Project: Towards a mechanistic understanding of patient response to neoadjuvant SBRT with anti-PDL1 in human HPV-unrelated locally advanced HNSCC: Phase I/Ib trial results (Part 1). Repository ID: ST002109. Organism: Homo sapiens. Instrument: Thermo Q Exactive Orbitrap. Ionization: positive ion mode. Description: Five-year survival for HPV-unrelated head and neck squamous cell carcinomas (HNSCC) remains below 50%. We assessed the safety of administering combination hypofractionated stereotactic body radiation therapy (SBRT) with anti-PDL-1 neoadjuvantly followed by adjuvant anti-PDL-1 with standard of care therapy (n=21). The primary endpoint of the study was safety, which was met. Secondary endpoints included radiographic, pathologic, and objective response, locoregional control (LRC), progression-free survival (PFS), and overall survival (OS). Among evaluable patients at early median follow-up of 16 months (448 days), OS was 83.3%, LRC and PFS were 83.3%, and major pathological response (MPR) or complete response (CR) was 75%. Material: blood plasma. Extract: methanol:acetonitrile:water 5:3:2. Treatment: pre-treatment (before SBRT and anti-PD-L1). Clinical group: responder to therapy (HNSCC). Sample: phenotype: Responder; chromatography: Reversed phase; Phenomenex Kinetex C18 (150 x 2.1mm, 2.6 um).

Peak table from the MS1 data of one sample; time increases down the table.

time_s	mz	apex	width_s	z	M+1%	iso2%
233	199.069	1.6e5	8	-	-	-
233	195.020	1.4e5	10	-	-	-
233	171.959	1.2e5	4	-	-	-
233	196.024	1.2e5	9	-	-	-
233	494.324	1.0e5	8	-	-	-
233	332.038	8.7e4	7	-	-	-
233	657.226	8.1e4	8	-	-	-
233	370.023	7.9e4	8	-	-	-
233	213.983	7.4e4	5	-	-	-
233	202.509	7.3e4	4	-	-	-
233	354.040	6.2e4	7	-	-	-
233	611.185	6.2e4	2	-	-	-
233	110.072	5.9e4	6	-	-	-
233	112.087	5.5e4	23	-	-	-
233	130.035	5.3e4	2	-	-	-
233	162.076	4.5e4	3	-	-	-
233	98.080	4.4e4	3	-	-	-
233	256.263	4.3e4	4	-	-	-
233	164.070	3.6e4	2	-	-	-
234	83.040	1.2e5	12	-	-	-
234	371.327	1.1e5	5	-	-	-
234	181.528	2.3e5	5	-	-	-
234	291.012	1.2e5	8	-	-	-
234	182.526	1.0e5	4	-	-	-
234	91.505	5.5e4	3	-	-	-
234	339.038	5.0e4	6	-	-	-
234	321.022	1.1e5	4	-	-	-
234	113.017	7.1e4	8	-	-	-
234	166.064	6.5e4	7	-	-	-
234	323.019	6.1e4	6	-	-	-
235	362.049	7.6e4	6	-	-	-
235	161.015	5.6e4	3	-	-	-
235	403.968	3.2e4	2	-	-	-
235	293.007	7.2e4	5	-	-	-
235	83.041	1.0e5	5	-	-	-
235	369.025	1.0e5	9	-	-	-
235	172.523	8.1e4	3	-	-	-
235	155.081	3.8e4	6	-	-	-
236	85.067	5.4e4	2	-	-	-
236	166.050	4.2e4	3	-	-	-
236	82.023	5.2e4	3	-	-	-
236	398.975	3.9e4	4	-	-	-
236	217.105	7.1e4	7	-	-	-
236	130.035	5.0e4	3	-	-	-
236	85.048	3.6e4	2	-	-	-
236	128.082	3.5e4	2	-	-	-
237	166.026	2.9e5	22	-	-	-
237	582.207	2.1e5	8	-	-	-
237	350.015	1.8e5	11	-	-	-
237	656.225	1.5e5	7	-	-	-
237	178.084	1.3e5	13	-	-	-
237	178.550	1.3e5	5	-	-	-
237	149.071	1.1e5	22	-	-	-
237	154.967	1.1e5	20	-	-	-
237	140.071	1.0e5	14	-	-	-
237	147.113	9.0e4	12	-	-	-
237	205.118	8.3e4	12	-	-	-
237	194.117	7.4e4	8	-	-	-
237	85.067	7.2e4	8	-	-	-
237	82.639	7.2e4	3	-	-	-
237	118.065	6.8e4	23	-	-	-
237	264.089	6.5e4	13	-	-	-
237	518.094	6.3e4	5	-	-	-
237	117.055	6.1e4	7	-	-	-
237	115.076	5.7e4	2	-	-	-
237	280.162	5.2e4	3	-	-	-
237	613.112	5.1e4	3	-	-	-
237	108.962	5.1e4	4	-	-	-
237	126.066	4.6e4	4	-	-	-
237	465.128	4.6e4	3	-	-	-
237	97.040	4.4e4	10	-	-	-
237	324.002	4.3e4	3	-	-	-
237	87.081	3.8e4	4	-	-	-
237	83.487	6.5e4	9	-	-	-
237	193.504	6.4e4	7	-	-	-
237	658.224	6.2e4	11	-	-	-
237	180.102	6.1e4	13	-	-	-
237	224.992	5.4e4	2	-	-	-
238	103.059	6.3e4	13	-	-	-
238	188.092	4.9e4	2	-	-	-
238	173.078	4.9e4	8	-	-	-
238	310.022	4.8e4	2	-	-	-
238	174.112	4.8e4	4	-	-	-
238	82.015	4.6e4	4	-	-	-
238	170.117	4.0e4	4	-	-	-
238	171.138	3.7e4	5	-	-	-
238	191.102	2.9e5	14	-	-	-
238	609.146	1.9e5	14	-	-	-
238	102.067	1.8e5	21	-	-	-
238	629.105	1.1e5	11	-	-	-
238	119.014	1.1e5	14	-	-	-
238	202.509	6.6e4	5	-	-	-
238	224.128	5.5e4	8	-	-	-
238	192.062	5.4e4	8	-	-	-
238	130.123	5.4e4	4	-	-	-
238	326.937	4.6e4	5	-	-	-
238	684.201	3.7e4	2	-	-	-
238	114.074	4.5e4	6	-	-	-
238	153.054	3.1e4	3	-	-	-
239	171.076	9.9e4	19	-	-	-
239	216.123	5.1e4	21	-	-	-
239	295.936	4.9e4	3	-	-	-
239	186.131	4.9e4	8	-	-	-
239	295.931	1.2e5	2	-	-	-
239	354.012	1.1e5	8	-	-	-
239	110.072	5.0e4	4	-	-	-
239	297.243	3.9e4	3	-	-	-
239	629.153	3.6e4	3	-	-	-
239	241.216	3.4e4	4	-	-	-
239	290.300	7.6e4	2	-	-	-
240	94.546	1.6e5	4	-	-	-
240	127.075	4.1e4	5	-	-	-
240	98.014	1.9e5	5	-	-	-
240	584.205	6.5e4	13	-	-	-
240	85.040	4.6e4	8	-	-	-
240	356.011	3.7e4	7	-	-	-
240	173.514	2.8e5	4	2	14	-
240	634.105	2.5e5	9	-	-	-
240	303.023	1.1e5	15	-	-	-
240	285.040	1.0e5	9	-	-	-
240	94.547	9.9e4	3	-	-	-
240	299.055	7.0e4	9	-	-	-
240	332.048	6.7e4	37	-	-	-
240	121.040	6.0e4	3	-	-	-
240	379.990	5.7e4	15	-	-	-
240	200.092	5.0e4	11	-	-	-
240	133.097	4.5e4	3	-	-	-
240	256.263	3.7e4	3	-	-	-
240	539.145	3.4e4	4	-	-	-
241	126.972	2.9e5	18	-	-	-
241	112.967	1.9e5	11	-	-	-
241	537.166	1.3e5	29	-	-	-
241	133.069	8.5e4	17	-	-	-
241	689.014	5.3e4	2	-	-	-
241	125.096	4.8e4	10	-	-	-
241	166.050	4.4e4	3	-	-	-
241	83.041	8.6e4	4	-	-	-
241	84.067	6.9e4	11	-	-	-
241	379.793	6.9e4	15	-	-	-
241	83.082	6.8e4	2	-	-	-
241	169.122	3.8e4	3	-	-	-
241	88.040	2.7e5	15	-	-	-
241	469.177	1.1e5	9	-	-	-
241	196.523	1.0e5	10	-	-	-
241	131.053	9.7e4	12	-	-	-
241	635.107	9.6e4	10	-	-	-
241	323.980	8.8e4	9	-	-	-
241	122.060	6.9e4	13	-	-	-
241	117.066	6.0e4	20	-	-	-
241	189.075	6.0e4	2	-	-	-
241	287.149	5.1e4	4	-	-	-
241	153.066	5.1e4	12	-	-	-
241	217.105	4.8e4	5	-	-	-
241	115.076	4.8e4	5	-	-	-
241	476.952	4.5e4	4	-	-	-
241	633.005	4.4e4	6	-	-	-
241	154.123	4.0e4	8	-	-	-
241	138.091	3.3e4	4	-	-	-
242	295.930	1.4e5	1	-	-	-
242	538.164	7.9e4	8	-	-	-
242	642.109	6.9e4	10	-	-	-
242	258.029	5.2e4	2	-	-	-
242	102.075	4.5e4	3	-	-	-
242	756.172	4.4e4	5	-	-	-
242	169.086	3.8e4	13	-	-	-
242	172.956	3.6e4	2	-	-	-
242	295.923	2.4e5	3	-	-	-
242	236.090	1.6e5	19	-	-	-
242	146.045	1.1e5	14	-	-	-
242	372.071	8.5e4	10	-	-	-
242	324.002	8.3e4	7	-	-	-
242	322.077	4.9e4	7	-	-	-
242	281.247	4.6e4	5	-	-	-
242	675.078	4.5e4	4	-	-	-
242	280.162	3.9e4	2	-	-	-
242	236.149	2.9e4	3	-	-	-
242	244.014	8.4e4	10	-	-	-
243	175.031	2.3e5	34	-	-	-
243	155.070	4.7e4	3	-	-	-
243	636.104	2.4e5	15	-	-	-
243	237.096	1.8e5	20	-	-	-
243	687.016	6.0e4	6	-	-	-
243	202.107	5.7e4	7	-	-	-
243	933.196	4.4e4	11	-	-	-
243	158.986	4.3e4	6	-	-	-
243	195.138	3.3e4	1	-	-	-
243	158.037	2.6e5	13	-	-	-
243	116.082	6.4e4	6	-	-	-
243	184.097	6.3e4	12	-	-	-
243	488.999	6.0e4	9	-	-	-
243	177.009	5.9e4	5	-	-	-
243	170.117	4.7e4	4	-	-	-
243	241.050	4.6e4	1	-	-	-
243	167.107	4.2e4	5	-	-	-
243	188.092	3.9e4	5	-	-	-
243	171.138	3.7e4	3	-	-	-
244	190.071	1.8e5	30	-	-	-
244	293.237	9.5e4	3	-	-	-
244	815.181	6.2e4	10	-	-	-
244	872.184	1.5e5	12	1	48	-
244	249.108	9.2e4	15	-	-	-
244	82.639	7.4e4	4	-	-	-
244	157.061	4.6e4	9	-	-	-
244	125.964	4.6e4	10	-	-	-
244	193.504	4.1e4	3	-	-	-
244	145.041	3.8e4	2	-	-	-
244	144.138	3.2e4	3	-	-	-
244	217.082	2.9e5	20	-	-	-
244	195.526	2.7e5	9	-	-	-
244	129.046	1.5e5	16	-	-	-
244	350.021	1.2e5	7	-	-	-
244	643.103	8.1e4	17	-	-	-
244	368.994	6.7e4	16	-	-	-
244	297.243	6.2e4	3	-	-	-
244	594.157	5.9e4	7	-	-	-
244	71.061	5.6e4	4	-	-	-
244	127.075	5.3e4	4	-	-	-
244	199.169	4.9e4	3	-	-	-
244	159.036	4.2e4	2	-	-	-
244	85.068	4.1e4	5	-	-	-
244	146.060	3.8e4	2	-	-	-
245	156.077	3.0e4	3	-	-	-
245	610.149	3.4e4	5	-	-	-
245	114.063	4.3e4	9	-	-	-
245	154.050	3.6e4	3	-	-	-
245	141.051	2.6e4	3	-	-	-
246	109.023	8.6e4	5	-	-	-
246	290.300	8.5e4	3	-	-	-
246	295.936	8.2e4	8	-	-	-
246	94.066	5.7e4	17	-	-	-
246	110.072	4.8e4	6	-	-	-
246	175.071	3.7e4	4	-	-	-
246	73.399	3.2e4	4	-	-	-
246	814.179	1.7e5	10	-	-	-
246	660.082	1.6e5	15	1	34	-
246	694.019	1.0e5	11	-	-	-
246	383.965	5.9e4	7	-	-	-
246	443.986	4.1e4	5	-	-	-
246	174.514	4.0e4	2	-	-	-
246	138.066	3.9e4	6	-	-	-
246	82.023	3.4e4	4	-	-	-
247	641.107	2.7e5	16	-	-	-
247	363.035	2.2e5	10	-	-	-
247	676.046	1.4e5	11	-	-	-
247	611.185	1.4e5	2	-	-	-
247	637.107	8.4e4	11	-	-	-
247	110.522	7.6e4	3	-	-	-
247	332.056	7.1e4	19	-	-	-
247	89.009	6.2e4	4	-	-	-
247	706.041	5.8e4	7	-	-	-
247	696.014	5.7e4	3	-	-	-
247	647.021	5.5e4	2	-	-	-
247	479.046	5.2e4	7	-	-	-
247	85.040	4.1e4	7	-	-	-
247	268.979	3.7e4	6	-	-	-
247	186.112	3.7e4	2	-	-	-
247	429.089	3.5e4	7	-	-	-
247	123.081	3.5e4	2	-	-	-
247	90.508	3.3e4	3	-	-	-
247	353.010	6.2e4	21	-	-	-
247	183.138	3.3e4	3	-	-	-
247	674.076	2.6e5	13	1	26	30
247	350.015	6.8e4	3	-	-	-
247	928.193	6.7e4	14	-	-	-
247	248.095	6.4e4	22	-	-	-
247	83.041	5.3e4	11	-	-	-
247	181.072	5.3e4	17	-	-	-
247	300.024	6.9e4	16	-	-	-
247	689.015	6.0e4	6	-	-	-
247	208.097	3.0e4	4	-	-	-
248	151.112	5.2e4	3	-	-	-
248	667.175	3.7e4	4	-	-	-
248	203.102	3.6e4	3	-	-	-
248	145.097	6.1e4	27	-	-	-
248	148.088	4.9e4	5	-	-	-
248	391.284	4.8e4	7	-	-	-
248	190.090	1.5e5	32	-	-	-
248	83.082	4.7e4	7	-	-	-
248	123.117	3.7e4	3	-	-	-
249	612.183	6.1e4	28	-	-	-
249	162.065	4.4e4	7	-	-	-
249	103.059	3.6e4	5	-	-	-
249	113.024	3.1e4	4	-	-	-
249	124.040	2.2e5	3	-	-	-
249	357.066	5.1e4	17	-	-	-
250	129.046	1.8e5	5	-	-	-
250	292.958	1.1e5	3	-	-	-
250	194.117	3.9e4	5	-	-	-
250	181.122	4.6e4	4	-	-	-
250	953.174	4.4e4	2	-	-	-
251	877.277	5.5e4	18	-	-	-
251	214.123	3.7e4	5	-	-	-
251	170.117	4.8e4	15	-	-	-
251	112.067	4.8e4	14	-	-	-
251	116.043	3.9e4	3	-	-	-
251	174.076	3.7e4	2	-	-	-
251	217.105	3.4e4	2	-	-	-
251	488.999	3.3e4	3	-	-	-
251	585.188	2.7e5	21	-	-	-
251	369.025	6.4e4	9	-	-	-
251	141.055	5.5e4	9	-	-	-
251	350.015	5.4e4	3	-	-	-
251	112.967	5.1e4	23	-	-	-
251	612.162	3.9e4	5	-	-	-
251	202.144	3.1e4	3	-	-	-
252	124.040	2.1e5	2	-	-	-
252	110.522	9.5e4	9	-	-	-
252	952.170	7.8e4	14	-	-	-
252	129.074	4.6e4	9	-	-	-
252	174.112	4.5e4	16	-	-	-
252	69.071	3.3e4	4	-	-	-
252	263.086	1.1e5	21	-	-	-
252	146.118	7.8e4	4	-	-	-
252	352.015	6.9e4	21	-	-	-
252	332.206	5.6e4	25	-	-	-
252	154.050	4.7e4	6	-	-	-
252	607.170	4.5e4	3	-	-	-
252	130.123	4.4e4	4	-	-	-
252	297.243	4.2e4	5	-	-	-
252	98.014	3.9e4	4	-	-	-
252	75.101	3.8e4	7	-	-	-
252	85.048	3.8e4	2	-	-	-
252	323.981	3.6e4	4	-	-	-
252	150.091	3.4e4	8	-	-	-
252	128.107	1.7e5	23	-	-	-
252	199.029	8.4e4	17	-	-	-
252	154.123	4.9e4	5	-	-	-
252	186.112	4.4e4	14	-	-	-
252	281.247	4.0e4	7	-	-	-
252	224.068	3.9e4	5	-	-	-
252	196.993	3.8e4	5	-	-	-
252	115.070	3.7e4	1	-	-	-
253	143.040	2.1e5	5	-	-	-
253	317.084	1.8e5	40	-	-	-
253	623.135	1.4e5	12	1	27	-
253	586.191	6.9e4	15	-	-	-
253	527.183	6.8e4	22	-	-	-
253	113.108	5.6e4	31	-	-	-
253	151.112	4.7e4	7	-	-	-
253	152.995	4.5e4	7	-	-	-
253	91.028	4.1e4	5	-	-	-
253	145.041	3.9e4	10	-	-	-
253	144.138	3.7e4	6	-	-	-
253	292.963	1.2e5	5	-	-	-
253	142.123	1.2e5	8	-	-	-
253	132.068	6.4e4	5	-	-	-
253	139.087	5.2e4	11	-	-	-
253	128.082	4.6e4	3	-	-	-
253	224.988	4.3e4	3	-	-	-
253	137.071	4.2e4	2	-	-	-
253	125.038	4.2e4	5	-	-	-
253	168.123	4.0e4	2	-	-	-
253	175.513	3.9e4	8	-	-	-
253	97.065	3.4e4	3	-	-	-
253	290.305	2.0e5	3	-	-	-
253	295.930	1.9e5	2	-	-	-
253	242.982	4.4e4	3	-	-	-
253	138.091	3.7e4	1	-	-	-
253	131.070	3.7e4	7	-	-	-
253	85.040	3.4e4	4	-	-	-
254	197.153	4.0e4	1	-	-	-
254	153.033	3.7e4	3	-	-	-
254	185.154	3.4e4	5	-	-	-
254	295.918	6.2e4	2	-	-	-
254	168.016	3.8e4	5	-	-	-
254	214.107	3.3e4	6	-	-	-
255	157.122	5.0e4	5	-	-	-
255	198.992	3.9e4	4	-	-	-
255	188.092	3.6e4	5	-	-	-
255	256.263	3.2e4	3	-	-	-
255	268.979	3.1e4	3	-	-	-
255	257.074	1.6e5	28	-	-	-
255	141.051	2.7e4	4	-	-	-
255	80.025	2.5e4	4	-	-	-
255	127.058	2.5e4	3	-	-	-
256	194.118	3.9e4	7	-	-	-
256	264.089	3.8e4	5	-	-	-
256	196.126	5.3e4	14	-	-	-
256	658.223	4.5e4	23	-	-	-
256	135.117	2.6e4	3	-	-	-
256	290.300	3.8e4	3	-	-	-
256	521.117	3.8e4	19	-	-	-
256	147.065	3.2e4	5	-	-	-
256	148.088	2.9e4	2	-	-	-
257	149.060	4.0e4	2	-	-	-
257	595.135	3.3e4	2	-	-	-
257	130.123	3.7e4	4	-	-	-
257	168.123	3.4e4	5	-	-	-
257	115.070	3.1e4	3	-	-	-
257	292.966	5.5e4	5	-	-	-
257	447.099	4.3e4	16	-	-	-
258	253.216	2.9e4	7	-	-	-
258	125.964	2.9e4	3	-	-	-
258	199.069	9.9e4	23	-	-	-
258	307.113	9.8e4	27	-	-	-
258	510.186	4.7e4	21	-	-	-
258	203.102	4.3e4	9	-	-	-
258	214.122	4.2e4	6	-	-	-
258	324.002	4.0e4	4	-	-	-
258	624.138	3.8e4	3	-	-	-
